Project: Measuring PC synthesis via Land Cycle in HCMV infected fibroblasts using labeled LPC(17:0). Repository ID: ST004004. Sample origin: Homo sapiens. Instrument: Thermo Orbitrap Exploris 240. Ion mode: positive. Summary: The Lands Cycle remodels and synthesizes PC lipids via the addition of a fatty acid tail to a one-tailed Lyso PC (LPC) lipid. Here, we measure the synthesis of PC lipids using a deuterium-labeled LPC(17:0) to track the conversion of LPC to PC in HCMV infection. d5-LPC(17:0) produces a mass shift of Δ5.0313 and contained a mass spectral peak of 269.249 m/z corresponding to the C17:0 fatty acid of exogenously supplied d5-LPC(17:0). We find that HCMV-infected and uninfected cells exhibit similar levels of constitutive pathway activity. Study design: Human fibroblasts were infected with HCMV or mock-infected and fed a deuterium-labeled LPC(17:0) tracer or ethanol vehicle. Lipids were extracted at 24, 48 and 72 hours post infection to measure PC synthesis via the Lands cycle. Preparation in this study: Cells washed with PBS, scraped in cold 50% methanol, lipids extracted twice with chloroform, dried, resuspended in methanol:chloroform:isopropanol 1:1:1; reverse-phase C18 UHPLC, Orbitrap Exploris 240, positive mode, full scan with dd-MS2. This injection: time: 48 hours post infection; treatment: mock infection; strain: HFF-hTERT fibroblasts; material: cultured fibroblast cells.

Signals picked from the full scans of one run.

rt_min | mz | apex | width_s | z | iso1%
7.17 | 524.5036 | 5.2e5 | 4 | - | -
7.17 | 535.3972 | 1.9e5 | 4 | - | -
7.18 | 502.3525 | 2.1e5 | 3 | - | -
7.19 | 764.5585 | 5.1e5 | 6 | - | -
7.19 | 644.5698 | 3.3e5 | 3 | - | -
7.20 | 631.5656 | 5.3e5 | 7 | - | -
7.20 | 441.2247 | 4.1e5 | 14 | - | -
7.20 | 489.2249 | 1.6e5 | 4 | - | -
7.21 | 913.5765 | 4.8e5 | 5 | - | -
7.21 | 728.5960 | 3.8e5 | 8 | - | -
7.21 | 822.5921 | 3.5e5 | 6 | - | -
7.21 | 710.5112 | 2.2e5 | 4 | - | -
7.22 | 563.5031 | 6.3e5 | 4 | 1 | 48
7.22 | 796.5258 | 5.1e5 | 7 | - | -
7.22 | 612.1815 | 4.0e5 | 8 | - | -
7.22 | 520.3627 | 2.7e5 | 15 | - | -
7.22 | 624.2359 | 2.6e5 | 39 | - | -
7.23 | 1504.1286 | 6.3e5 | 9 | 1 | 82
7.23 | 730.5734 | 6.2e5 | 6 | 1 | 73
7.23 | 967.6329 | 5.2e5 | 6 | - | -
7.23 | 837.6156 | 3.9e5 | 10 | - | -
7.23 | 1473.0702 | 2.9e5 | 3 | - | -
7.23 | 714.5422 | 2.7e5 | 4 | - | -
7.24 | 774.5537 | 4.3e5 | 4 | 2 | 95
7.24 | 1497.1626 | 3.0e5 | 6 | - | -
7.26 | 415.0368 | 2.8e5 | 4 | - | -
7.26 | 466.2587 | 2.6e5 | 7 | - | -
7.27 | 1513.1018 | 3.6e5 | 4 | - | -
7.27 | 1357.8326 | 2.7e5 | 6 | - | -
7.28 | 771.0671 | 4.8e5 | 6 | - | -
7.28 | 419.3154 | 2.6e5 | 7 | - | -
7.29 | 698.5119 | 4.8e5 | 4 | - | -
7.29 | 1492.1310 | 4.3e5 | 7 | - | -
7.29 | 834.5248 | 3.6e5 | 14 | - | -
7.29 | 1488.0951 | 3.3e5 | 9 | - | -
7.30 | 1265.8462 | 5.2e5 | 5 | - | -
7.30 | 760.2204 | 4.1e5 | 65 | - | -
7.30 | 696.4936 | 3.3e5 | 4 | - | -
7.33 | 1251.8289 | 6.2e5 | 4 | - | -
7.34 | 1545.0825 | 2.9e5 | 4 | - | -
